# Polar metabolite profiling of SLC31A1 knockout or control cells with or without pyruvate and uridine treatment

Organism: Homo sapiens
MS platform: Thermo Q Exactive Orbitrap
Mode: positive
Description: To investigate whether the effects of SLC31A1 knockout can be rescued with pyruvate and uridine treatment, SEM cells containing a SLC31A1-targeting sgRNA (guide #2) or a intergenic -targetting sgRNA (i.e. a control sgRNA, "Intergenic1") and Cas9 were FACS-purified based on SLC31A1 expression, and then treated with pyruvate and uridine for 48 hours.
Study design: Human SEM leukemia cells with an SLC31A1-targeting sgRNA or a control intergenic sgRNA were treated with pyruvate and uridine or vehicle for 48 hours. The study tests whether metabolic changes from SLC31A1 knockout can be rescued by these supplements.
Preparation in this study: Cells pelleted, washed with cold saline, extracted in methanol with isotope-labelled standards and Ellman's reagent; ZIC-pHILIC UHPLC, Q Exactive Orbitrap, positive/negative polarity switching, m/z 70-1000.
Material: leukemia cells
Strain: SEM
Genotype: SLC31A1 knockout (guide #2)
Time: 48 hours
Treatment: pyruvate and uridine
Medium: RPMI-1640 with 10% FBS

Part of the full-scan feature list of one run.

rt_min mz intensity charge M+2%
18.32 94.929 4.4e5 - -
18.32 584.756 2.7e5 - -
18.32 562.773 1.6e5 - -
18.32 128.993 1.4e5 - -
18.32 730.737 1.3e5 - -
18.32 624.745 1.2e5 - -
18.32 770.751 1.2e5 - -
18.32 690.715 1.1e5 - -
18.32 374.891 1.0e5 - -
18.32 752.713 9.8e4 - -
18.32 796.683 8.2e4 - -
18.32 586.756 6.7e4 - -
18.32 854.731 6.2e4 - -
18.32 373.832 5.8e4 - -
18.32 101.060 4.7e4 - -
18.32 163.075 3.3e4 - -
18.34 518.786 3.3e5 - -
18.34 144.933 3.0e5 - -
18.34 144.923 2.6e5 - -
18.34 374.826 2.2e5 - -
18.34 686.771 1.7e5 - -
18.34 624.772 1.6e5 - -
18.34 540.794 1.6e5 - -
18.34 646.755 1.5e5 - -
18.34 144.881 1.4e5 - -
18.34 668.737 1.2e5 - -
18.34 830.692 6.9e4 - -
18.34 642.808 6.3e4 - -
18.34 226.910 5.8e4 - -
18.34 458.809 5.6e4 - -
18.34 138.055 5.6e4 - -
18.34 808.709 5.3e4 - -
18.34 774.699 4.2e4 - -
18.34 230.140 3.6e4 - -
18.34 328.880 3.3e4 - -
18.37 228.909 3.8e5 - -
18.37 558.828 3.2e5 - -
18.37 496.830 3.0e5 - -
18.37 456.811 2.9e5 - -
18.37 518.812 2.2e5 - -
18.37 580.811 2.2e5 - -
18.37 664.792 1.7e5 - -
18.37 602.794 1.6e5 - -
18.37 708.753 1.3e5 - -
18.37 618.763 1.3e5 - -
18.37 640.746 1.2e5 - -
18.37 748.768 1.1e5 - -
18.37 746.711 1.0e5 - -
18.37 147.168 9.1e4 - -
18.37 786.725 8.9e4 - -
18.37 726.790 8.3e4 - -
18.37 122.945 8.2e4 - -
18.37 724.728 7.9e4 - -
18.37 279.158 7.8e4 - -
18.37 836.698 7.1e4 - -
18.37 870.706 6.0e4 - -
18.37 222.917 5.9e4 - -
18.37 112.112 5.9e4 - -
18.37 848.722 5.6e4 - -
18.37 452.814 5.4e4 - -
18.37 414.845 4.5e4 - -
18.37 84.044 4.3e4 - -
18.37 139.087 3.6e4 - -
18.37 582.810 3.4e4 - -
18.39 494.767 4.0e5 - -
18.39 328.865 3.4e5 - -
18.39 434.829 3.2e5 - -
18.39 144.921 2.9e5 - -
18.39 412.846 2.3e5 - -
18.39 600.731 2.0e5 - -
18.39 596.785 1.6e5 - -
18.39 414.819 1.6e5 - -
18.39 284.876 1.6e5 - -
18.39 160.894 1.5e5 - -
18.39 534.785 1.4e5 - -
18.39 702.745 1.3e5 - -
18.39 352.844 1.2e5 - -
18.39 144.935 1.1e5 - -
18.39 496.766 1.0e5 - -
18.39 480.791 9.6e4 - -
18.39 740.702 7.9e4 - -
18.39 764.742 7.9e4 - -
18.39 656.695 7.2e4 - -
18.39 536.759 6.2e4 - -
18.39 163.903 5.8e4 - -
18.39 500.869 5.3e4 - -
18.39 168.085 4.3e4 - -
18.39 498.828 4.3e4 - -
18.39 79.990 3.8e4 - -
18.39 242.884 3.6e4 - -
18.39 161.165 3.3e4 - -
18.39 784.663 3.1e4 - -
18.42 390.800 1.9e5 - -
18.42 450.803 1.8e5 - -
18.42 534.761 1.8e5 - -
18.42 430.792 1.5e5 - -
18.42 662.729 1.1e5 - -
18.42 578.748 1.1e5 - -
18.42 678.699 8.2e4 - -
18.42 346.849 8.2e4 - -
18.42 640.720 7.3e4 - -
18.42 202.918 6.2e4 - -
18.42 242.910 5.7e4 - -
18.42 148.060 5.3e4 - -
18.42 932.711 4.9e4 - -
18.42 128.034 4.7e4 - -
18.42 429.238 4.4e4 - -
18.42 390.865 4.1e4 - -
18.42 270.862 4.1e4 - -
18.42 602.729 3.1e4 - -
18.42 154.061 2.9e4 - -
18.44 366.820 3.5e5 - -
18.44 512.804 2.0e5 - -
18.44 240.886 1.9e5 - -
18.44 344.839 1.8e5 - -
18.44 472.785 1.7e5 - -
18.44 160.908 1.4e5 - -
18.44 144.974 1.1e5 - -
18.44 164.898 1.1e5 - -
18.44 616.701 1.0e5 - -
18.44 550.760 9.2e4 - -
18.44 656.720 8.2e4 - -
18.44 556.765 8.2e4 - -
18.44 886.681 7.7e4 - -
18.44 178.123 6.4e4 - -
18.44 706.690 5.8e4 - -
18.44 864.699 5.7e4 - -
18.44 315.174 5.3e4 - -
18.44 138.091 4.8e4 - -
18.44 722.664 4.7e4 - -
18.44 398.768 4.4e4 - -
18.44 560.827 4.3e4 - -
18.44 371.314 3.4e4 - -
18.44 128.071 3.2e4 - -
18.44 490.757 3.2e4 - -
18.47 202.892 3.9e5 - -
18.47 80.954 3.4e5 - -
18.47 244.883 2.8e5 - -
18.47 404.776 2.8e5 - -
18.47 444.769 2.4e5 - -
18.47 574.802 2.1e5 - -
18.47 428.819 1.6e5 - -
18.47 218.866 1.4e5 - -
18.47 680.762 1.3e5 - -
18.47 612.755 1.2e5 - -
18.47 488.759 9.9e4 - -
18.47 196.938 9.8e4 - -
18.47 550.736 9.6e4 - -
18.47 528.778 9.6e4 - -
18.47 306.882 9.5e4 - -
18.47 780.718 8.9e4 - -
18.47 368.818 8.3e4 - -
18.47 446.767 7.7e4 - -
18.47 180.871 7.3e4 - -
18.47 406.774 7.2e4 - -
18.47 802.701 7.1e4 - -
18.47 474.847 5.8e4 - -
18.47 330.863 5.6e4 - -
18.47 566.705 5.5e4 - -
18.47 700.682 5.4e4 - -
18.47 430.818 5.3e4 - -
18.47 384.792 5.3e4 - -
18.47 490.822 5.1e4 - -
18.47 576.801 5.0e4 - -
18.47 239.148 4.9e4 - -
18.47 436.826 4.8e4 - -
18.47 716.656 4.6e4 - -
18.47 474.783 4.5e4 - -
18.47 276.831 4.3e4 - -
18.47 452.801 4.0e4 - -
18.47 698.735 3.8e4 - -
18.47 552.733 3.5e4 - -
18.47 530.777 3.5e4 - -
18.47 110.060 3.4e4 - -
18.47 246.882 3.3e4 - -
18.47 238.891 3.3e4 - -
18.47 468.774 3.1e4 - -
18.47 598.783 2.9e4 - -
18.49 338.804 3.5e5 - -
18.49 96.928 2.8e5 - -
18.49 510.741 2.3e5 - -
18.49 260.857 2.1e5 - -
18.49 382.794 1.6e5 - -
18.49 300.811 1.5e5 - -
18.49 590.777 1.2e5 - -
18.49 696.736 1.0e5 - -
18.49 718.720 1.0e5 - -
18.49 420.750 7.7e4 - -
18.49 628.729 7.4e4 - -
18.49 632.675 7.1e4 - -
18.49 160.847 6.5e4 - -
18.49 512.739 6.5e4 - -
18.49 354.779 5.9e4 - -
18.49 734.693 5.8e4 - -
18.49 606.750 5.7e4 - -
18.49 572.739 5.6e4 - -
18.49 188.092 4.9e4 - -
18.49 650.712 4.6e4 - -
18.49 262.855 4.4e4 - -
18.49 286.835 4.0e4 - -
